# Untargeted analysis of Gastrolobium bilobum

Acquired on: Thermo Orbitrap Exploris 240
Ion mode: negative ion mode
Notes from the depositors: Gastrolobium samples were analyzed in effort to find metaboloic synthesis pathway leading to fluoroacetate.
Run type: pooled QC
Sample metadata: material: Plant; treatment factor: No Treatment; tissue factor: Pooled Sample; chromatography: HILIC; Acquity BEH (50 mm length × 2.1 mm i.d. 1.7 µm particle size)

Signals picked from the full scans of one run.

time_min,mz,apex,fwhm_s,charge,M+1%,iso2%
1.51,216.9935,3.5e4,3,-,-,-
1.51,351.1198,2.6e5,3,1,16,-
1.51,252.0183,7.6e4,2,-,-,-
1.51,273.9787,7.4e4,8,-,-,-
1.51,307.0669,6.9e4,5,-,-,-
1.51,307.1764,6.1e4,2,-,-,-
1.51,531.1718,6.0e4,1,-,-,-
1.51,403.1609,5.3e4,2,-,-,-
1.51,130.0227,4.9e4,2,-,-,-
1.51,450.1615,3.9e4,2,-,-,-
1.51,370.1721,3.0e4,1,-,-,-
1.52,247.0724,2.4e5,4,1,13,-
1.52,387.1660,1.8e5,1,-,-,-
1.52,128.9596,1.1e5,6,-,-,-
1.52,195.0510,8.7e4,7,-,-,-
1.52,307.0162,8.1e4,4,-,-,-
1.52,278.0005,7.1e4,5,-,-,-
1.52,323.0883,7.1e4,1,-,-,-
1.52,217.0982,6.8e4,1,-,-,-
1.52,232.9757,6.7e4,2,-,-,-
1.52,285.0857,6.5e4,1,-,-,-
1.52,244.0132,6.4e4,5,-,-,-
1.52,333.0824,5.1e4,1,-,-,-
1.52,59.0139,4.7e4,3,-,-,-
1.52,301.0593,4.2e4,1,-,-,-
1.52,227.9732,3.7e4,10,-,-,-
1.52,273.9423,3.2e4,4,-,-,-
1.52,235.9536,2.5e5,6,-,-,-
1.52,225.0616,9.7e4,5,-,-,-
1.52,68.9957,9.3e4,6,-,-,-
1.52,339.0932,8.9e4,5,-,-,-
1.52,229.9888,8.0e4,3,-,-,-
1.52,343.0458,5.1e4,5,-,-,-
1.52,352.0999,4.5e4,3,-,-,-
1.52,263.9400,4.2e4,6,-,-,-
1.52,101.0244,3.8e4,9,-,-,-
1.52,246.9917,3.6e4,2,-,-,-
1.52,291.8572,3.1e4,6,-,-,-
1.52,63.9926,2.9e4,3,-,-,-
1.53,313.1142,2.5e5,4,1,15,-
1.53,243.1713,1.8e5,2,-,-,-
1.53,244.0826,1.7e5,2,-,-,-
1.53,449.2027,1.1e5,2,-,-,-
1.53,161.0456,1.1e5,6,-,-,-
1.53,335.0612,8.6e4,2,-,-,-
1.53,443.1560,4.2e4,1,-,-,-
1.53,423.1434,4.0e4,1,-,-,-
1.53,346.0360,3.2e4,2,-,-,-
1.53,293.0491,2.7e5,5,1,11,-
1.53,216.0361,1.2e5,4,-,-,-
1.53,228.0879,1.1e5,2,-,-,-
1.53,448.1096,6.9e4,1,-,-,-
1.53,421.0908,6.2e4,1,-,-,-
1.53,479.1199,5.4e4,1,-,-,-
1.53,327.1298,5.3e4,2,-,-,-
1.53,71.0139,5.1e4,4,-,-,-
1.53,199.8501,4.0e4,5,-,-,-
1.53,293.0125,3.4e4,4,-,-,-
1.53,148.0697,3.2e4,3,-,-,-
1.53,308.0671,3.5e5,2,-,-,-
1.53,340.0776,2.1e5,2,-,-,-
1.53,335.0861,1.9e5,2,-,-,-
1.53,431.1196,1.2e5,2,-,-,-
1.53,271.0870,1.1e5,2,-,-,-
1.53,310.0641,1.0e5,2,-,-,-
1.53,270.0835,8.0e4,1,-,-,-
1.53,356.0517,6.8e4,1,-,-,-
1.53,171.0664,4.2e4,11,-,-,-
1.53,356.0835,3.9e4,3,-,-,-
1.53,113.0244,3.5e4,6,-,-,-
1.53,325.1844,3.1e4,2,-,-,-
1.53,231.0341,3.1e4,2,-,-,-
1.54,161.0092,1.1e5,2,-,-,-
1.54,330.0482,1.0e5,2,-,-,-
1.54,303.0504,7.7e4,2,-,-,-
1.54,330.0692,7.6e4,2,-,-,-
1.54,190.0722,7.4e4,2,-,-,-
1.54,287.0021,7.0e4,6,-,-,-
1.54,318.9799,6.8e4,14,-,-,-
1.54,228.9996,6.4e4,8,-,-,-
1.54,153.0306,5.3e4,2,-,-,-
1.54,158.9755,4.7e4,16,-,-,-
1.54,408.0653,4.1e4,2,-,-,-
1.54,329.0643,3.4e4,2,-,-,-
1.54,179.0561,3.3e5,4,-,-,-
1.54,469.1118,2.0e5,2,1,20,30
1.54,277.1557,1.4e5,2,-,-,-
1.54,496.1310,1.2e5,1,-,-,-
1.54,479.1405,1.2e5,2,-,-,-
1.54,68.9958,1.2e5,4,-,-,-
1.54,188.0929,5.9e4,2,-,-,-
1.54,144.9918,4.8e4,7,-,-,-
1.54,521.1777,4.3e4,5,-,-,-
1.54,131.0350,3.9e4,10,-,-,-
1.54,193.0354,3.1e4,5,-,-,-
1.54,168.9810,2.9e4,6,-,-,-
1.55,265.0541,2.1e5,2,-,-,-
1.55,385.0993,1.4e5,2,-,-,-
1.55,317.1118,9.3e4,2,-,-,-
1.55,405.1641,8.3e4,2,-,-,-
1.55,149.0455,7.3e4,7,-,-,-
1.55,306.0798,6.6e4,1,-,-,-
1.55,333.0987,6.4e4,2,-,-,-
1.55,317.0467,3.5e4,6,-,-,-
1.55,263.0390,3.0e4,3,-,-,-
1.55,151.0612,4.9e5,2,-,-,-
1.55,89.0244,4.7e5,7,-,-,-
1.55,214.0569,2.5e5,2,-,-,-
1.55,389.1819,2.0e5,1,-,-,-
1.55,285.1192,1.6e5,2,-,-,-
1.55,236.9529,1.0e5,7,-,-,-
1.55,389.0424,8.7e4,1,-,-,-
1.55,315.0505,7.9e4,2,-,-,-
1.55,113.9890,7.4e4,8,-,-,-
1.55,468.2085,6.0e4,1,-,-,-
1.55,326.9035,3.4e4,5,-,-,-
1.55,216.0878,2.9e4,3,-,-,-
1.56,217.0298,4.8e5,4,-,-,-
1.56,171.9469,1.1e5,6,-,-,-
1.56,451.2188,9.5e4,2,-,-,-
1.56,275.0780,7.9e4,2,-,-,-
1.56,272.8833,7.2e4,6,-,-,-
1.56,259.1299,5.0e4,1,-,-,-
1.56,173.0045,3.8e4,7,-,-,-
1.56,161.9137,3.4e4,4,-,-,-
1.56,175.9420,3.0e4,3,-,-,-
1.56,116.9285,4.3e5,5,-,-,-
1.56,362.9698,1.7e5,18,-,-,-
1.56,150.0422,1.5e5,1,-,-,-
1.56,218.0287,8.7e4,2,-,-,-
1.56,248.9603,6.8e4,4,-,-,-
1.56,286.9508,6.7e4,5,-,-,-
1.56,173.0455,6.4e4,8,-,-,-
1.56,57.9757,6.3e4,6,-,-,-
1.56,170.9969,4.6e4,1,-,-,-
1.56,195.8552,4.5e4,8,-,-,-
1.57,146.9660,3.1e5,6,-,-,-
1.57,142.9818,1.1e5,7,-,-,-
1.57,509.2245,6.7e4,2,-,-,-
1.57,259.9630,5.2e4,5,-,-,-
1.57,197.9632,4.6e4,4,-,-,-
1.57,141.9365,3.0e4,5,-,-,-
1.57,190.9284,2.1e5,6,-,-,-
1.57,280.0463,2.0e5,1,-,-,-
1.57,144.9774,1.2e5,5,-,-,-
1.57,411.1067,9.8e4,1,1,24,-
1.57,343.1398,7.8e4,3,-,-,-
1.57,421.1353,7.4e4,1,-,-,-
1.57,438.1258,7.1e4,1,-,-,-
1.57,288.9089,6.8e4,3,-,-,-
1.57,324.0605,6.2e4,1,-,-,-
1.57,237.9499,4.7e4,5,-,-,-
1.57,296.9816,4.2e4,4,-,-,-
1.57,264.9344,3.8e4,3,-,-,-
1.57,145.0507,3.7e4,15,-,-,-
1.57,255.8804,3.5e4,2,-,-,-
1.58,358.0993,2.9e5,2,-,-,-
1.58,296.0735,1.6e5,2,-,-,-
1.58,341.1092,1.0e5,2,-,-,-
1.58,210.9830,1.0e5,6,-,-,-
1.58,563.1622,8.5e4,1,-,-,-
1.58,180.8997,8.5e4,4,-,-,-
1.58,226.0124,8.4e4,6,-,-,-
1.58,409.0967,7.1e4,1,-,-,-
1.58,115.0037,4.0e4,7,-,-,-
1.58,251.0677,3.7e4,2,-,-,-
1.58,269.0546,3.7e5,2,-,-,-
1.58,208.9858,2.5e5,6,-,-,-
1.58,378.1408,1.7e5,2,-,-,-
1.58,368.1117,1.6e5,2,-,-,-
1.58,395.1307,1.1e5,1,-,-,-
1.58,332.1352,8.2e4,1,-,-,-
1.58,129.9758,7.7e4,4,-,-,-
1.58,210.0772,7.4e4,1,-,-,-
1.58,258.9159,6.7e4,4,-,-,-
1.58,197.8523,5.6e4,6,-,-,-
1.58,228.0096,4.2e4,3,-,-,-
1.58,145.0143,4.1e4,2,-,-,-
1.58,189.9404,3.6e4,3,-,-,-
1.58,325.1848,3.0e4,1,-,-,-
1.58,266.0895,1.5e5,1,-,-,-
1.58,271.0519,1.0e5,2,-,-,-
1.58,273.8912,7.5e4,5,-,-,-
1.58,311.1137,7.0e4,1,-,-,-
1.58,180.9731,7.0e4,5,-,-,-
1.58,302.0663,5.8e4,1,-,-,-
1.58,373.1872,5.4e4,2,-,-,-
1.58,368.0752,4.8e4,1,-,-,-
1.58,201.0382,4.5e4,4,-,-,-
1.58,163.9858,4.1e4,4,-,-,-
1.58,254.0068,3.9e4,5,-,-,-
1.58,254.0241,3.6e4,4,-,-,-
1.58,252.9784,3.1e4,5,-,-,-
1.59,116.9285,3.9e5,3,-,-,-
1.59,210.9315,2.5e5,5,-,-,-
1.59,185.0222,2.3e5,6,-,-,-
1.59,118.9926,1.8e5,17,-,-,-
1.59,172.9579,1.4e5,5,-,-,-
1.59,286.9120,1.3e5,3,-,-,-
1.59,217.0356,1.1e5,2,-,-,-
